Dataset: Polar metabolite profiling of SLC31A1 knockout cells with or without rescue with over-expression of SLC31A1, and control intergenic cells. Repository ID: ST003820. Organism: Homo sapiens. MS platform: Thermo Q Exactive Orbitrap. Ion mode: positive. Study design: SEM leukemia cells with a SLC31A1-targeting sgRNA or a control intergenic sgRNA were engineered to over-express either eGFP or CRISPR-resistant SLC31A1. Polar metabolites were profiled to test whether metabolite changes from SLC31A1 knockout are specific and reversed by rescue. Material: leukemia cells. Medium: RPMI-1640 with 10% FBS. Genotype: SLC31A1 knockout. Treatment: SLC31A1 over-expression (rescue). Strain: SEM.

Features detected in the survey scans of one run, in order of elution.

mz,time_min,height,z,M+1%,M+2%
112.039,7.74,2.3e5,-,-,-
188.075,7.74,2.2e5,-,-,-
189.156,7.74,2.2e5,-,-,-
259.202,7.74,2.1e5,-,-,-
110.060,7.74,2.0e5,-,-,-
190.084,7.77,6.8e5,-,-,-
305.171,7.77,6.1e5,-,-,-
235.913,7.77,5.1e5,-,-,-
329.207,7.77,4.8e5,-,-,-
572.191,7.77,3.6e5,-,-,-
202.216,7.77,3.3e5,-,-,-
126.091,7.77,3.0e5,-,-,-
703.575,7.77,2.3e5,-,-,-
287.160,7.77,2.1e5,-,-,-
117.102,7.77,2.1e5,-,-,-
124.087,7.80,1.8e6,-,-,-
210.097,7.80,1.4e6,-,-,-
347.218,7.80,6.4e5,-,-,-
228.087,7.80,5.4e5,-,-,-
124.063,7.80,3.8e5,-,-,-
189.075,7.80,3.6e5,-,-,-
170.081,7.80,2.9e5,-,-,-
125.082,7.80,2.7e5,-,-,-
156.077,7.80,2.6e5,-,-,-
271.129,7.80,2.5e5,-,-,-
147.984,7.80,2.3e5,-,-,-
189.017,7.80,2.3e5,-,-,-
161.092,7.82,9.3e5,-,-,-
201.051,7.82,8.9e5,-,-,-
162.107,7.82,4.9e5,-,-,-
239.077,7.82,2.9e5,-,-,-
202.071,7.85,1.2e6,-,-,-
162.122,7.85,2.5e5,-,-,-
142.123,7.85,2.4e5,-,-,-
232.129,7.85,2.1e5,-,-,-
160.133,7.88,1.6e6,1,12,-
130.050,7.88,1.6e6,-,-,-
199.071,7.88,1.2e6,-,-,-
200.164,7.88,2.6e5,-,-,-
146.111,7.88,2.1e5,-,-,-
162.119,7.90,5.6e5,-,-,-
231.061,7.90,3.0e5,-,-,-
162.104,7.90,2.5e5,-,-,-
192.123,7.90,2.3e5,-,-,-
184.145,7.93,3.4e5,-,-,-
475.277,7.93,2.5e5,-,-,-
289.176,7.96,3.7e6,1,13,-
170.129,7.96,2.2e6,-,-,-
154.097,7.96,1.1e6,-,-,-
236.014,7.96,7.8e5,-,-,-
186.112,7.96,6.1e5,-,-,-
168.138,7.96,5.8e5,-,-,-
230.027,7.96,5.5e5,-,-,-
259.183,7.96,4.1e5,-,-,-
324.029,7.96,3.8e5,-,-,-
261.121,7.96,3.2e5,-,-,-
545.282,7.96,3.2e5,-,-,-
391.208,7.98,2.6e6,1,22,-
89.035,7.98,2.3e6,-,-,-
144.102,7.98,1.9e6,1,8,-
233.113,7.98,8.5e5,-,-,-
134.081,7.98,7.5e5,-,-,-
214.144,7.98,4.9e5,-,-,-
185.103,7.98,2.3e5,-,-,-
155.118,7.98,2.2e5,-,-,-
277.089,8.01,1.3e6,-,-,-
213.123,8.01,9.2e5,-,-,-
129.102,8.01,2.1e5,-,-,-
417.210,8.04,2.8e5,-,-,-
103.955,8.04,2.8e5,-,-,-
105.066,8.04,2.4e5,-,-,-
191.102,8.06,1.5e6,-,-,-
156.102,8.06,9.8e5,-,-,-
218.114,8.06,4.5e5,-,-,-
255.097,8.06,3.5e5,-,-,-
232.118,8.06,3.2e5,-,-,-
147.022,8.06,3.0e5,-,-,-
250.129,8.06,2.6e5,-,-,-
214.107,8.06,2.0e5,-,-,-
254.123,8.09,3.0e6,1,8,-
810.134,8.09,8.6e5,1,31,-
274.187,8.09,3.1e5,-,-,-
514.206,8.09,2.1e5,-,-,-
240.108,8.12,2.2e6,1,8,11
223.081,8.12,5.8e5,-,-,-
245.063,8.12,5.5e5,-,-,-
283.090,8.12,3.0e5,-,-,-
135.076,8.12,2.5e5,-,-,-
272.125,8.12,2.2e5,-,-,-
380.149,8.12,2.1e5,-,-,-
103.039,8.12,2.0e5,-,-,-
174.076,8.14,3.0e6,1,8,-
385.129,8.14,2.5e6,1,15,-
183.076,8.14,1.2e6,-,-,-
188.103,8.14,6.9e5,-,-,-
268.139,8.14,5.1e5,-,-,-
112.076,8.14,4.6e5,-,-,-
147.168,8.14,3.5e5,-,-,-
361.197,8.14,3.4e5,-,-,-
156.029,8.14,3.3e5,-,-,-
